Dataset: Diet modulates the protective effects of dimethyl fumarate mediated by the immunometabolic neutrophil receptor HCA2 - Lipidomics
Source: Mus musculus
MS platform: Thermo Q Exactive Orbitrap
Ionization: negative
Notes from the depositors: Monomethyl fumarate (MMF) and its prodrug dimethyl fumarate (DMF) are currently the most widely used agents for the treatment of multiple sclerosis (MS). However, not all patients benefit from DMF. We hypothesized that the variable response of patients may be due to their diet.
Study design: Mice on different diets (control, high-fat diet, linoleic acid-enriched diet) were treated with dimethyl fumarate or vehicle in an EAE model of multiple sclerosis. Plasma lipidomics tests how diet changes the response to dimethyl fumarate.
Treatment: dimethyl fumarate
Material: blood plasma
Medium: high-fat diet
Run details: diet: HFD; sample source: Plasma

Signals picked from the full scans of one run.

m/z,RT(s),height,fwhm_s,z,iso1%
617.6244,1287,3.2e4,8,-,-
925.8038,1298,3.2e4,16,1,74
311.1692,1300,1.2e5,346,-,-
1126.9562,1300,5.4e4,22,1,40
677.6823,1300,4.9e4,55,1,46
326.1882,1300,3.8e4,306,-,-
705.7139,1300,3.5e4,64,1,50
265.1484,1300,3.5e4,135,-,-
520.9109,1303,7.2e5,14,1,10
602.9145,1303,3.6e5,11,1,15
534.9266,1303,2.8e5,14,1,9
510.8821,1303,1.7e5,11,-,-
1554.2278,1303,1.7e5,14,1,113
378.1538,1303,9.2e4,11,-,-
565.1265,1303,8.9e4,11,1,20
497.1391,1303,8.4e4,11,1,21
315.0420,1303,7.4e4,59,1,9
633.1143,1303,7.2e4,11,-,-
429.1510,1303,6.7e4,17,-,-
701.1020,1303,6.3e4,11,-,-
379.1568,1303,4.1e4,11,-,-
496.9498,1303,3.8e4,14,-,-
821.5003,1303,3.7e4,136,1,53
1622.2170,1303,3.6e4,11,1,109
393.1721,1303,3.3e4,17,1,19
927.8182,1303,3.2e4,17,-,-
351.1348,1303,3.1e4,14,-,-
656.8868,1306,6.0e5,9,1,11
724.8744,1306,4.5e5,9,1,12
792.8620,1306,3.0e5,9,-,-
670.9025,1306,2.7e5,9,1,14
578.8700,1306,2.5e5,9,-,-
646.8579,1306,2.3e5,9,-,-
738.8902,1306,2.3e5,9,1,14
714.8456,1306,1.9e5,9,-,-
860.8501,1306,1.8e5,9,1,13
806.8778,1306,1.7e5,9,-,-
928.8367,1306,1.2e5,12,1,16
782.8331,1306,1.2e5,9,-,-
874.8660,1306,1.2e5,9,-,-
384.9357,1306,1.1e5,14,-,-
316.9478,1306,9.9e4,14,-,-
592.8857,1306,9.1e4,11,-,-
850.8209,1306,8.8e4,9,-,-
605.8895,1306,8.2e4,9,-,-
996.8248,1306,8.0e4,12,-,-
580.8671,1306,7.9e4,11,-,-
942.8533,1306,7.8e4,12,-,-
616.9301,1306,7.7e4,11,-,-
660.8737,1306,7.6e4,9,-,-
648.8554,1306,7.2e4,9,-,-
632.9254,1306,6.8e4,9,-,-
728.8609,1306,6.8e4,11,-,-
564.9374,1306,6.6e4,11,-,-
796.8488,1306,6.5e4,9,-,-
918.8086,1306,6.3e4,9,-,-
524.8980,1306,6.2e4,11,-,-
698.8742,1306,5.9e4,9,-,-
716.8434,1306,5.9e4,9,-,-
864.8371,1306,5.8e4,12,-,-
769.0898,1306,5.7e4,9,-,-
837.0771,1306,5.6e4,9,-,-
1064.8127,1306,5.4e4,12,-,-
752.9054,1306,5.4e4,9,-,-
630.8870,1306,5.3e4,14,-,-
1010.8411,1306,5.2e4,14,-,-
512.8791,1306,5.0e4,11,-,-
568.8412,1306,5.0e4,9,-,-
684.9175,1306,4.9e4,9,-,-
932.8247,1306,4.7e4,12,-,-
548.9425,1306,4.7e4,14,-,-
986.7958,1306,4.6e4,9,-,-
442.8945,1306,4.5e4,11,-,-
820.8939,1306,4.4e4,17,-,-
636.8298,1306,4.2e4,9,-,-
766.8618,1306,4.2e4,9,-,-
712.8902,1306,3.9e4,12,-,-
700.9129,1306,3.7e4,12,-,-
772.8052,1306,3.4e4,17,-,-
594.8824,1306,3.3e4,12,-,-
1054.7840,1306,3.3e4,14,-,-
1623.2978,1320,3.1e4,13,1,51
497.1395,1323,8.3e4,276,1,23
378.1541,1323,6.7e4,30,-,-
519.1506,1323,3.4e4,33,-,-
646.8588,1326,3.4e5,179,1,9
714.8464,1326,3.4e5,202,-,-
578.8708,1326,3.3e5,165,1,9
510.8827,1326,2.2e5,162,1,9
605.8899,1326,1.4e5,253,1,16
728.8619,1326,1.4e5,198,1,15
316.9479,1326,1.3e5,471,-,-
660.8744,1326,1.1e5,165,-,-
592.8865,1326,1.0e5,198,-,-
565.1270,1326,8.1e4,279,-,-
700.9139,1326,7.9e4,152,1,19
633.1150,1326,7.9e4,272,1,28
837.0778,1326,7.8e4,430,1,34
698.8749,1326,7.6e4,101,-,-
564.9383,1326,7.1e4,158,-,-
630.8881,1326,6.3e4,144,-,-
524.8987,1326,6.3e4,126,-,-
619.9054,1326,5.5e4,259,-,-
636.8311,1326,5.2e4,67,-,-
442.8953,1326,4.9e4,49,-,-
568.8417,1326,4.9e4,30,-,-
755.8811,1326,4.8e4,257,-,-
712.8920,1326,4.4e4,75,-,-
496.9506,1326,4.3e4,134,-,-
919.0828,1326,3.7e4,89,-,-
662.8721,1326,3.6e4,51,-,-
551.9178,1326,3.3e4,201,-,-
782.8341,1328,2.6e5,193,1,15
850.8220,1328,2.0e5,145,1,14
986.7968,1328,1.2e5,121,-,-
673.8775,1328,1.1e5,277,1,24
741.8653,1328,9.9e4,323,1,31
716.8440,1328,9.2e4,164,-,-
684.9179,1328,8.4e4,889,-,-
905.0666,1328,7.8e4,179,1,25
766.8621,1328,7.4e4,94,-,-
877.8404,1328,7.2e4,287,-,-
861.8570,1328,6.9e4,201,-,-
768.9018,1328,6.6e4,118,1,29
772.8068,1328,6.4e4,40,-,-
929.8449,1328,6.1e4,186,-,-
902.8393,1328,6.1e4,44,-,-
704.8189,1328,5.9e4,40,-,-
973.0544,1328,5.6e4,218,-,-
687.8935,1328,5.1e4,226,-,-
780.8794,1328,5.0e4,81,-,-
918.8919,1328,4.9e4,52,-,-
714.9294,1328,4.9e4,235,-,-
826.8583,1328,4.8e4,202,-,-
646.9419,1328,4.1e4,152,-,-
595.8619,1328,3.7e4,72,-,-
892.8108,1328,3.2e4,25,-,-
527.8734,1328,3.2e4,54,-,-
850.9043,1332,5.2e4,240,-,-
959.8485,1332,3.7e4,52,-,-
1190.7563,1335,4.4e4,350,1,39
715.8482,1335,3.8e4,97,-,-
908.7831,1335,3.8e4,35,-,-
976.7690,1335,3.1e4,35,-,-
918.8097,1337,1.6e5,176,1,17
796.8498,1337,1.4e5,165,-,-
1000.8126,1337,1.0e5,200,1,20
537.9018,1337,9.6e4,247,-,-
632.9263,1337,8.9e4,167,1,15
1054.7823,1337,8.6e4,275,1,31
769.0904,1337,7.7e4,279,-,-
701.1031,1337,7.5e4,197,-,-
758.8705,1337,6.8e4,190,-,-
834.8504,1337,6.5e4,64,1,44
836.8904,1337,5.8e4,105,-,-
1122.7692,1337,5.6e4,203,-,-
690.8845,1337,5.6e4,57,-,-
945.8278,1337,5.5e4,280,1,74
782.9158,1337,5.2e4,216,-,-
875.8726,1337,4.8e4,171,1,37
848.8674,1337,4.7e4,51,-,-
840.7942,1337,4.6e4,39,-,-
984.8437,1337,4.5e4,27,-,-
904.8795,1337,4.5e4,51,1,42
988.7929,1337,4.4e4,178,-,-
798.8479,1337,4.4e4,97,-,-
970.8279,1337,4.3e4,39,-,-
862.8502,1337,4.2e4,58,-,-
916.8566,1337,4.1e4,51,-,-
1014.8281,1337,4.1e4,79,-,-
731.8365,1337,3.8e4,37,-,-
1041.0422,1337,3.8e4,44,-,-
986.8791,1337,3.7e4,54,-,-
1082.8142,1337,3.7e4,44,-,-
663.8499,1337,3.7e4,67,-,-
767.8695,1337,3.4e4,40,-,-
851.0941,1337,3.3e4,179,-,-
864.8375,1340,1.2e5,211,1,18
932.8256,1340,1.1e5,194,1,22
809.8527,1340,7.6e4,310,1,47
823.8704,1340,4.9e4,145,-,-
891.8592,1340,4.7e4,104,-,-
894.8480,1340,4.6e4,32,-,-
972.8671,1340,4.3e4,33,-,-
878.8512,1340,4.2e4,25,-,-
908.8649,1340,3.9e4,34,-,-
1038.8174,1340,3.6e4,45,-,-
469.9141,1340,3.6e4,164,-,-
760.8653,1340,3.6e4,49,-,-
976.8514,1340,3.4e4,181,-,-
799.8244,1340,3.2e4,49,-,-
1068.7983,1343,6.9e4,191,-,-
840.8745,1343,3.7e4,178,-,-
311.2024,1354,5.3e4,116,1,23
772.8867,1414,3.9e4,137,-,-
1108.8957,1414,3.5e4,12,-,-
726.8789,1437,4.2e4,475,-,-
731.8843,1442,5.1e4,89,-,-
676.3981,1446,2.5e5,6,1,40
714.4585,1446,1.8e5,6,1,37
